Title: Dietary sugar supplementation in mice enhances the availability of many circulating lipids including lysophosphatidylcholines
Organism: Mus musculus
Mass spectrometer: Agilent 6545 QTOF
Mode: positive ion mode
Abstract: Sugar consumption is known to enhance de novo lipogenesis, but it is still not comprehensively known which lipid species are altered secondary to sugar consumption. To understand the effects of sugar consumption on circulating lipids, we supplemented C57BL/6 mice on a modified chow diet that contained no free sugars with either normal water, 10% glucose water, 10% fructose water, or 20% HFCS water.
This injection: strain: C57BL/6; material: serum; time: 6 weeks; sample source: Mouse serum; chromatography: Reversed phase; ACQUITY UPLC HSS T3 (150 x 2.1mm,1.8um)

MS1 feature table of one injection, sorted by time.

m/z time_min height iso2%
660.6 18.92 4.5e2 -
848.5 18.93 3.6e2 -
559.4 18.94 5.6e2 -
788.6 18.95 1.0e3 -
808.7 18.95 5.9e2 -
242.9 18.95 5.7e2 -
548.5 18.95 5.4e2 -
660.5 18.95 4.9e2 -
610.2 18.95 4.1e2 -
653.7 18.95 3.7e2 -
810.6 18.98 4.2e2 -
369.4 19.00 3.6e2 -
748.5 19.01 2.7e2 -
716.4 19.01 3.2e2 -
615.5 19.04 1.3e3 -
631.5 19.04 4.4e2 -
610.5 19.05 5.8e2 -
264.9 19.05 4.5e2 -
159.0 19.05 3.8e2 -
484.4 19.06 3.9e2 -
866.7 19.07 9.0e2 -
844.7 19.07 5.0e2 -
284.3 19.07 3.4e2 -
840.7 19.10 4.1e2 -
779.7 19.10 4.0e2 -
852.6 19.11 4.1e2 -
793.8 19.11 2.7e2 -
849.7 19.12 3.5e2 -
830.6 19.13 9.2e2 -
636.6 19.15 1.3e3 -
848.6 19.16 1.0e3 -
657.5 19.16 9.2e2 -
638.6 19.16 6.3e2 -
933.5 19.16 3.3e2 -
177.0 19.17 4.2e2 -
573.4 19.18 4.3e2 -
369.4 19.18 3.5e2 -
652.6 19.18 3.2e2 -
789.6 19.20 3.4e2 -
660.5 19.21 3.9e2 -
